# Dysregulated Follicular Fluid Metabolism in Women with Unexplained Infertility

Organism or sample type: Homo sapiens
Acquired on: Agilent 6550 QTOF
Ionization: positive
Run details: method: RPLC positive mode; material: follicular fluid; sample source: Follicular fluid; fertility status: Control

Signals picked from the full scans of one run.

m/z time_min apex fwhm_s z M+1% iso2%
300.158 3.91 8.2e2 35 - - -
263.161 3.91 7.5e2 23 - - -
203.147 3.91 7.5e2 18 - - -
268.103 3.91 7.4e2 52 - - -
310.757 3.91 6.1e2 69 - - -
214.160 3.91 4.9e2 20 - - -
363.217 3.91 4.1e2 27 - - -
177.101 3.97 7.9e3 24 - - -
130.085 3.97 4.1e3 20 - - -
172.095 3.97 2.5e3 18 - - -
187.093 3.97 2.2e3 18 - - -
139.049 3.97 2.0e3 108 - - -
376.231 3.97 1.8e3 20 - - -
163.051 3.97 1.3e3 32 - - -
125.069 3.97 1.2e3 35 - - -
225.998 3.97 9.2e2 41 - - -
319.129 3.97 8.8e2 18 - - -
214.143 3.97 6.1e2 22 - - -
274.201 3.97 6.1e2 25 - - -
195.031 3.97 6.0e2 61 - - -
250.802 3.97 5.0e2 65 - - -
318.189 4.05 1.3e4 16 1 22 -
159.064 4.05 6.5e3 16 - - -
158.153 4.05 1.1e3 50 - - -
305.118 4.05 9.5e2 16 - - -
123.054 4.05 9.5e2 64 - - -
279.130 4.05 8.7e2 18 - - -
155.078 4.05 8.1e2 32 - - -
195.063 4.05 7.2e2 50 - - -
295.122 4.05 7.2e2 21 - - -
315.135 4.05 6.6e2 28 - - -
148.076 4.05 6.4e2 32 - - -
126.055 4.05 4.3e2 35 - - -
209.137 4.10 1.6e4 12 - - -
260.148 4.10 6.6e3 16 - - -
377.139 4.10 6.2e3 16 - - -
172.132 4.10 4.2e3 20 - - -
136.075 4.10 2.1e3 82 - - -
210.144 4.10 1.9e3 25 - - -
254.195 4.10 1.4e3 33 - - -
103.075 4.10 1.3e3 20 - - -
260.183 4.10 1.3e3 69 - - -
127.112 4.10 1.2e3 25 - - -
161.067 4.10 1.1e3 20 - - -
153.065 4.10 9.5e2 52 - - -
352.230 4.10 8.3e2 20 - - -
253.106 4.10 8.2e2 41 - - -
329.157 4.10 7.1e2 41 - - -
143.039 4.10 6.2e2 48 - - -
283.112 4.10 5.8e2 23 - - -
121.101 4.18 1.4e4 21 1 8 -
109.075 4.18 1.1e4 21 - - -
264.134 4.18 4.8e3 47 - - -
290.195 4.18 4.2e3 25 - - -
213.157 4.18 3.0e3 45 - - -
263.127 4.18 2.6e3 34 - - -
291.140 4.18 2.3e3 41 - - -
267.120 4.18 1.7e3 55 - - -
124.040 4.18 1.5e3 106 - - -
243.168 4.18 1.2e3 20 - - -
200.093 4.18 1.2e3 70 - - -
305.156 4.18 1.1e3 30 - - -
241.144 4.18 1.1e3 31 - - -
114.983 4.18 9.3e2 73 - - -
122.061 4.18 8.7e2 71 - - -
219.106 4.18 7.1e2 41 - - -
117.022 4.18 6.5e2 41 - - -
156.101 4.25 8.1e3 17 - - -
229.067 4.25 4.9e3 17 - - -
184.132 4.25 3.2e3 22 - - -
235.096 4.25 3.0e3 29 - - -
210.112 4.25 2.3e3 46 - - -
252.142 4.25 1.8e3 46 - - -
113.106 4.25 1.6e3 101 - - -
309.236 4.25 1.5e3 40 - - -
313.162 4.25 1.4e3 72 - - -
302.103 4.25 1.1e3 32 - - -
132.101 4.25 1.1e3 61 - - -
103.038 4.25 1.0e3 32 - - -
198.114 4.25 8.9e2 47 - - -
104.070 4.25 7.7e2 45 - - -
154.048 4.25 7.3e2 54 - - -
379.207 4.25 6.9e2 31 - - -
272.151 4.25 6.7e2 21 - - -
164.075 4.25 5.4e2 48 - - -
209.163 4.32 1.3e4 17 1 13 -
107.085 4.32 8.6e3 29 - - -
151.075 4.32 5.6e3 105 - - -
169.123 4.32 4.9e3 20 - - -
142.086 4.32 4.8e3 21 - - -
199.130 4.32 4.8e3 22 - - -
168.064 4.32 4.4e3 21 - - -
105.036 4.32 3.7e3 17 - - -
170.117 4.32 3.5e3 32 - - -
149.059 4.32 2.6e3 45 - - -
345.152 4.32 2.3e3 21 - - -
160.095 4.32 2.3e3 13 - - -
168.137 4.32 2.2e3 37 - - -
287.267 4.32 1.8e3 17 - - -
232.094 4.32 1.7e3 29 - - -
143.107 4.32 1.2e3 20 - - -
223.062 4.32 1.2e3 25 - - -
120.960 4.32 9.7e2 194 - - -
186.066 4.32 9.5e2 87 - - -
133.085 4.39 1.2e4 17 - - -
215.125 4.39 8.4e3 25 1 14 -
284.205 4.39 6.6e3 12 - - -
128.106 4.39 5.4e3 32 - - -
287.162 4.39 2.9e3 25 - - -
202.107 4.39 2.8e3 29 - - -
177.033 4.39 2.2e3 98 - - -
277.103 4.39 2.0e3 28 - - -
256.172 4.39 2.0e3 37 - - -
321.151 4.39 2.0e3 16 - - -
224.128 4.39 1.2e3 40 - - -
300.180 4.39 1.1e3 37 - - -
196.132 4.39 1.0e3 70 - - -
291.194 4.46 7.8e3 21 1 20 -
303.140 4.46 7.6e3 20 - - -
229.103 4.46 6.4e3 34 1 15 -
132.972 4.46 5.7e3 322 - - -
178.041 4.46 5.7e3 21 - - -
125.096 4.46 5.5e3 46 - - -
135.044 4.46 4.7e3 126 - - -
152.025 4.46 4.4e3 16 - - -
286.164 4.46 4.2e3 21 - - -
147.044 4.46 3.8e3 42 - - -
147.090 4.46 3.2e3 21 - - -
216.158 4.46 3.1e3 21 - - -
263.088 4.46 2.8e3 37 - - -
152.108 4.46 2.0e3 37 - - -
269.154 4.46 1.7e3 37 - - -
138.092 4.46 1.4e3 75 - - -
154.022 4.46 1.2e3 16 - - -
197.080 4.46 1.1e3 72 - - -
178.023 4.46 1.0e3 25 - - -
256.819 4.46 9.6e2 65 - - -
155.070 4.46 9.2e2 40 - - -
312.179 4.46 7.9e2 16 - - -
101.059 4.53 1.3e4 16 - - -
115.074 4.53 1.3e4 16 - - -
223.096 4.53 7.5e3 47 1 17 -
213.146 4.53 5.0e3 12 - - -
152.070 4.53 3.6e3 72 - - -
110.061 4.53 3.4e3 119 - - -
334.220 4.53 3.4e3 24 - - -
251.126 4.53 3.1e3 16 - - -
168.102 4.53 2.6e3 37 - - -
360.235 4.53 2.6e3 16 - - -
225.148 4.53 2.4e3 46 - - -
273.107 4.53 2.0e3 29 - - -
335.162 4.53 2.0e3 25 - - -
251.105 4.53 1.9e3 33 - - -
253.142 4.53 1.9e3 40 - - -
150.111 4.53 1.8e3 111 - - -
185.115 4.53 1.8e3 40 - - -
351.154 4.53 1.8e3 40 - - -
222.112 4.53 1.5e3 89 - - -
448.230 4.53 1.5e3 21 - - -
293.135 4.53 1.2e3 53 - - -
200.128 4.53 1.2e3 78 - - -
193.084 4.53 1.1e3 61 - - -
374.212 4.53 9.7e2 37 - - -
212.018 4.53 8.9e2 16 - - -
366.719 4.53 8.8e2 98 - - -
290.158 4.53 8.0e2 16 - - -
236.129 4.53 7.2e2 62 - - -
159.080 4.59 1.1e4 21 - - -
282.147 4.59 8.9e3 25 - - -
302.115 4.59 8.5e3 16 - - -
408.272 4.59 7.5e3 32 - - -
257.056 4.59 7.4e3 21 - - -
150.091 4.59 5.5e3 32 - - -
174.054 4.59 4.9e3 17 - - -
274.163 4.59 3.8e3 24 - - -
169.086 4.59 3.2e3 108 - - -
345.205 4.59 2.8e3 32 - - -
295.151 4.59 2.7e3 28 - - -
160.081 4.59 2.4e3 17 - - -
318.225 4.59 1.9e3 33 - - -
212.163 4.59 1.8e3 44 - - -
113.963 4.59 1.8e3 248 - - -
207.101 4.59 1.7e3 52 - - -
319.167 4.59 1.6e3 20 - - -
311.149 4.59 1.4e3 28 - - -
149.132 4.59 1.1e3 40 - - -
157.121 4.59 1.1e3 40 - - -
350.214 4.59 9.5e2 28 - - -
288.145 4.59 9.1e2 28 - - -
209.078 4.59 8.6e2 76 - - -
323.147 4.59 8.0e2 16 - - -
254.093 4.66 8.6e3 16 - - -
276.179 4.66 8.3e3 12 - - -
173.080 4.66 5.2e3 25 - - -
243.119 4.66 4.6e3 29 - - -
282.188 4.66 3.5e3 16 - - -
327.193 4.66 3.5e3 36 - - -
385.196 4.66 3.2e3 32 - - -
100.112 4.66 3.0e3 13 - - -
276.215 4.66 1.9e3 29 - - -
